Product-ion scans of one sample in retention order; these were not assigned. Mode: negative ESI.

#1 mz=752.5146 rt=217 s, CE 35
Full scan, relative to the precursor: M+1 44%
[108.137,3516] [136.059,4937] [146.184,5029] [211.757,4934] [214.881,6123] [216.953,6084] [232.876,5381] [291.700,5820] [370.340,7041] [370.434,7573] [416.376,6240] [426.003,6982] [476.478,7583] [490.481,6675] [584.708,7627] [606.400,6401] [625.009,6362] [677.963,7959] [716.539,10000]

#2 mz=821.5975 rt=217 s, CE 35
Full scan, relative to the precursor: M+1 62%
[92.868,407] [106.930,410] [113.917,457] [127.907,495] [148.820,517] [186.124,721] [320.058,760] [485.125,649] [532.446,3145] [550.457,2622] [564.732,764] [580.466,1659] [608.311,705] [775.592,10000]

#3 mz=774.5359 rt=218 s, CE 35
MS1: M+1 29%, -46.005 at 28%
[88.039,1223] [100.933,2297] [112.901,2162] [119.032,2443] [124.111,1755] [133.088,1953] [175.016,2462] [374.862,2642] [391.898,2737] [400.963,2727] [447.503,2703] [450.365,3628] [471.310,2925] [484.944,2778] [562.850,3218] [689.519,10000]

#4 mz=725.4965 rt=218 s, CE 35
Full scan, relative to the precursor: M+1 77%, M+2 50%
[117.851,496] [130.087,599] [168.114,519] [176.892,442] [186.851,406] [318.306,459] [363.135,558] [424.057,665] [425.277,982] [432.361,3569] [450.371,2861] [480.382,1312] [689.525,10000] [725.502,4275]

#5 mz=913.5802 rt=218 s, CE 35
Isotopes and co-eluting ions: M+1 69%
[132.095,331] [194.222,424] [242.214,438] [257.153,3262] [277.179,836] [422.962,464] [434.837,455] [448.815,465] [452.984,458] [484.938,457] [485.281,490] [496.112,432] [590.781,511] [599.682,509] [605.382,843] [714.189,530] [913.580,10000]

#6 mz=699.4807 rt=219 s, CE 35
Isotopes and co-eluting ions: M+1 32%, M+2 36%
[85.947,467] [99.983,477] [132.000,453] [168.114,644] [298.250,573] [305.254,555] [337.264,475] [337.287,940] [411.262,1005] [416.139,550] [420.361,4685] [438.371,4253] [468.380,1091] [593.635,524] [663.510,10000] [699.486,6577]

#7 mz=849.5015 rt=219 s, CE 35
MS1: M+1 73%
[100.933,9497] [111.033,1606] [115.920,4475] [117.841,1736] [158.974,10000] [227.911,2617] [328.109,2441] [345.917,3296] [361.079,2507] [417.023,2905] [534.648,2832]

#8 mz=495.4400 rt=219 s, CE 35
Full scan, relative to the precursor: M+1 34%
[87.921,507] [112.985,2793] [132.997,540] [228.283,539] [351.745,521] [364.029,528] [433.440,3228] [477.429,1519] [495.441,10000]

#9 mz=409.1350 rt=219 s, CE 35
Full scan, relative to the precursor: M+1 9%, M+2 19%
[84.935,2549] [95.916,10000] [171.850,2854] [188.953,2737] [261.716,2483] [304.978,2534] [305.052,3237] [311.204,7856] [313.220,5449] [341.160,7441] [345.191,9873] [383.896,2734]

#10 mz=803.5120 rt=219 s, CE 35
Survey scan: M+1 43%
[104.067,4292] [112.985,4961] [125.072,5605] [160.881,6318] [250.188,7119] [273.281,8364] [351.192,7764] [375.276,8110] [470.011,9614] [538.445,8560] [680.040,8462] [738.771,10000]

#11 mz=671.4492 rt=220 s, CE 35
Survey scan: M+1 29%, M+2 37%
[142.072,1012] [311.824,1028] [401.848,1245] [426.948,1241] [434.373,3650] [452.385,4304] [482.401,1383] [540.532,1020] [635.474,10000] [671.450,5693]

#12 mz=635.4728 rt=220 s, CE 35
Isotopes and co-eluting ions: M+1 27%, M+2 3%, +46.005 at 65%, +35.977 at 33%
[152.087,106] [163.954,121] [185.807,133] [200.933,129] [301.237,148] [320.198,151] [330.375,125] [335.968,153] [350.235,1006] [351.239,1159] [369.782,126] [635.474,10000]

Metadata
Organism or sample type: Homo sapiens
Acquired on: Obitrap ID-X Tribrid
Study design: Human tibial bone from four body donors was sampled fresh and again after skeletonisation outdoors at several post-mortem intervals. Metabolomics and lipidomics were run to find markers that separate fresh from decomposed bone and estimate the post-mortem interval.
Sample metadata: time: 834 days post-mortem; method: HILIC, negative ESI, metabolomics; clinical group: deceased body donor; decomposition stage: Skeletonised; material: tibial bone
Title: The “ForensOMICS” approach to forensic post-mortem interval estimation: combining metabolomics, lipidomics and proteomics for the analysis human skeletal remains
